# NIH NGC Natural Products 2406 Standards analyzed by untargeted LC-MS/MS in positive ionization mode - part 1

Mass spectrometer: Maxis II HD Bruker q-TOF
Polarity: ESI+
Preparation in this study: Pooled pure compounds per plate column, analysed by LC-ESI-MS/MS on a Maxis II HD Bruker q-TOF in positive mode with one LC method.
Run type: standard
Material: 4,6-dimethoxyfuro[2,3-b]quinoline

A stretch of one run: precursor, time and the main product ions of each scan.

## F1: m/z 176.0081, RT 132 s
76.9972 : 18 / 86.0025 : 49 / 86.9909 : 11 / 95.0092 : 100 / 95.0934 : 5 / 96.0003 : 8 / 104.0138 : 27 / 116.0060 : 22 / 125.0106 : 12 / 146.0075 : 20

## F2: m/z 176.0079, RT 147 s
76.9972 : 7 / 77.9873 : 12 / 86.0029 : 41 / 86.9937 : 16 / 95.0082 : 100 / 96.0085 : 10 / 104.0151 : 32 / 106.9978 : 6 / 116.0055 : 26 / 125.0101 : 15

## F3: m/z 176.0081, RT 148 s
76.9990 : 5 / 77.9873 : 6 / 86.0031 : 38 / 86.9939 : 4 / 95.0099 : 100 / 96.0009 : 8 / 104.0133 : 40 / 116.0057 : 28 / 116.9967 : 4 / 146.0054 : 14

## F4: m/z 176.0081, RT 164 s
76.9981 : 17 / 77.9856 : 12 / 86.0033 : 47 / 86.9923 : 12 / 95.0088 : 100 / 96.0002 : 14 / 104.0140 : 39 / 106.9999 : 6 / 116.0054 : 33 / 125.0102 : 7

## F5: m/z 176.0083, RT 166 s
76.9982 : 26 / 86.0025 : 35 / 86.9943 : 16 / 95.0087 : 100 / 96.0007 : 14 / 104.0139 : 31 / 107.9923 : 6 / 116.0045 : 30 / 125.0110 : 6 / 137.0060 : 7

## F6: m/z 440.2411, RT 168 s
131.0468 : 5 / 147.0429 : 7 / 163.0389 : 100 / 230.1100 : 5 / 231.0748 : 5 / 333.1205 : 5 / 351.1636 : 16 / 352.1658 : 12 / 421.0384 : 5 / 440.2440 : 5

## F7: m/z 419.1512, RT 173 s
137.0229 : 67 / 171.0446 : 4 / 195.0789 : 8 / 199.0719 : 5 / 213.0924 : 12 / 251.0697 : 5 / 269.0826 : 10 / 323.1282 : 14 / 341.1389 : 100 / 342.1422 : 19

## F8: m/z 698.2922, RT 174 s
101.9738 : 8 / 119.0825 : 8 / 137.0232 : 17 / 140.0244 : 7 / 151.0507 : 7 / 341.1367 : 100 / 342.1372 : 21 / 432.1817 : 8 / 439.0789 : 7 / 564.2585 : 7

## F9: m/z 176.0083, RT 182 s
76.9986 : 6 / 86.0033 : 55 / 86.9944 : 14 / 95.0087 : 100 / 95.9994 : 19 / 104.0144 : 41 / 106.9998 : 5 / 116.0055 : 34 / 118.9939 : 6 / 146.0084 : 7

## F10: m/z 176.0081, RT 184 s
76.9961 : 8 / 86.0036 : 49 / 95.0085 : 100 / 95.9946 : 9 / 99.0065 : 8 / 104.0115 : 36 / 116.0048 : 45 / 125.0101 : 14 / 127.0105 : 6 / 146.0085 : 11

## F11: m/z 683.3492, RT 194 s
157.1001 : 33 / 195.1185 : 43 / 223.1461 : 25 / 251.1414 : 34 / 402.1679 : 29 / 416.1896 : 30 / 434.1978 : 93 / 452.2064 : 100 / 466.2277 : 29 / 484.2317 : 26

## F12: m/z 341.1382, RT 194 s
129.0649 : 15 / 132.0544 : 18 / 137.0223 : 100 / 138.0317 : 33 / 153.0677 : 12 / 171.0430 : 14 / 195.0799 : 20 / 207.0080 : 11 / 269.0843 : 37 / 323.1297 : 35

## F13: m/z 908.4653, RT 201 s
83.0878 : 21 / 157.0989 : 28 / 200.1265 : 60 / 223.1492 : 18 / 347.1844 : 18 / 390.1754 : 23 / 408.1792 : 100 / 409.1817 : 24 / 440.2193 : 33 / 639.3356 : 39

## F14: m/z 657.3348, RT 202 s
83.0853 : 30 / 157.1012 : 26 / 200.1279 : 30 / 209.1314 : 18 / 223.1448 : 21 / 251.1421 : 17 / 390.1700 : 23 / 408.1812 : 100 / 409.1793 : 21 / 440.2089 : 20

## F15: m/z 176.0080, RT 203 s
76.9987 : 10 / 86.0038 : 28 / 86.9941 : 22 / 95.0092 : 100 / 95.9985 : 14 / 99.0029 : 8 / 104.0136 : 31 / 116.0050 : 61 / 125.0088 : 15 / 146.0063 : 19

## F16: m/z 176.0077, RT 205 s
69.9915 : 6 / 77.9866 : 9 / 86.0026 : 23 / 86.9905 : 25 / 95.0092 : 100 / 95.9911 : 7 / 102.9511 : 9 / 104.0157 : 30 / 106.9989 : 8 / 138.9563 : 7

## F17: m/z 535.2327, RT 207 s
153.0177 : 100 / 179.0335 : 39 / 185.0574 : 5 / 189.1273 : 5 / 281.0815 : 10 / 293.0807 : 12 / 311.0926 : 6 / 365.1387 : 19 / 383.1481 : 19 / 439.2103 : 29

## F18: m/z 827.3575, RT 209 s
99.0792 : 56 / 123.0791 : 36 / 141.0896 : 100 / 142.0962 : 37 / 153.0172 : 91 / 159.1016 : 80 / 179.0308 : 41 / 299.1840 : 47 / 317.1967 : 35 / 439.2088 : 51

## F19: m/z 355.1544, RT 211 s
111.0424 : 9 / 123.0429 : 40 / 139.0386 : 17 / 163.0367 : 8 / 219.1009 : 25 / 241.0854 : 8 / 245.1140 : 46 / 269.0817 : 11 / 337.1430 : 42 / 355.1536 : 100

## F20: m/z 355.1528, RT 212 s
107.0474 : 17 / 123.0445 : 43 / 135.0390 : 24 / 139.0365 : 17 / 147.0428 : 14 / 163.0449 : 15 / 219.0980 : 14 / 245.1170 : 41 / 337.1429 : 28 / 355.1558 : 100

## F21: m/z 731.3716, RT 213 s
83.0859 : 33 / 105.0694 : 29 / 137.0571 : 30 / 143.0854 : 39 / 183.1165 : 40 / 209.1334 : 26 / 223.1468 : 40 / 266.1532 : 23 / 450.1828 : 38 / 482.2119 : 100

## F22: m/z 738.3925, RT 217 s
200.1274 : 17 / 219.0768 : 16 / 237.0841 : 34 / 265.1245 : 15 / 358.1774 : 14 / 471.2255 : 13 / 489.2366 : 100 / 490.2422 : 53 / 521.2648 : 47 / 720.3830 : 22

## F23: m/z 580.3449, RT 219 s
105.0706 : 28 / 127.0777 : 31 / 145.1007 : 48 / 157.1011 : 80 / 209.1305 : 67 / 223.1479 : 50 / 247.1494 : 38 / 283.1671 : 39 / 325.1816 : 27 / 357.2048 : 100

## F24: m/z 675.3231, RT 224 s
91.0529 : 4 / 152.0304 : 7 / 222.1100 : 22 / 223.1172 : 8 / 251.0983 : 4 / 284.0588 : 6 / 458.1987 : 6 / 657.3096 : 11 / 658.3369 : 6 / 675.3188 : 100

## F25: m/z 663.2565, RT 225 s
137.0222 : 100 / 163.0369 : 9 / 171.0425 : 7 / 199.0721 : 22 / 257.0783 : 8 / 269.0784 : 25 / 325.1398 : 50 / 339.1213 : 66 / 340.1239 : 21 / 475.1337 : 8

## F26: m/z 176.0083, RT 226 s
72.9895 : 8 / 86.0015 : 77 / 95.0072 : 100 / 95.9981 : 9 / 104.0128 : 27 / 107.0027 : 8 / 107.9967 : 8 / 109.9850 : 9 / 116.0065 : 29 / 146.0082 : 22

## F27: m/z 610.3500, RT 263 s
91.0541 : 48 / 105.0695 : 100 / 107.0488 : 32 / 133.0647 : 54 / 237.1267 : 15 / 263.1427 : 61 / 369.1842 : 43 / 395.2016 : 24 / 557.3065 : 18 / 575.3172 : 24

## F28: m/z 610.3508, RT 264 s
91.0543 : 44 / 105.0697 : 100 / 107.0478 : 16 / 133.0653 : 33 / 263.1423 : 71 / 264.1479 : 12 / 281.1529 : 22 / 369.1859 : 29 / 395.2013 : 12 / 557.3118 : 10

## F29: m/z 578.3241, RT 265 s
91.0541 : 70 / 105.0697 : 100 / 106.0729 : 23 / 133.0639 : 15 / 263.1423 : 85 / 264.1443 : 11 / 377.1913 : 25 / 421.2227 : 11 / 525.2831 : 27 / 543.3016 : 12

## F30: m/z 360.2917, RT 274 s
79.0211 : 100 / 93.0712 : 7 / 97.0672 : 16 / 97.1015 : 8 / 135.1104 : 13 / 153.9603 : 8 / 163.1471 : 12 / 247.2436 : 9 / 265.2493 : 10 / 282.2788 : 28
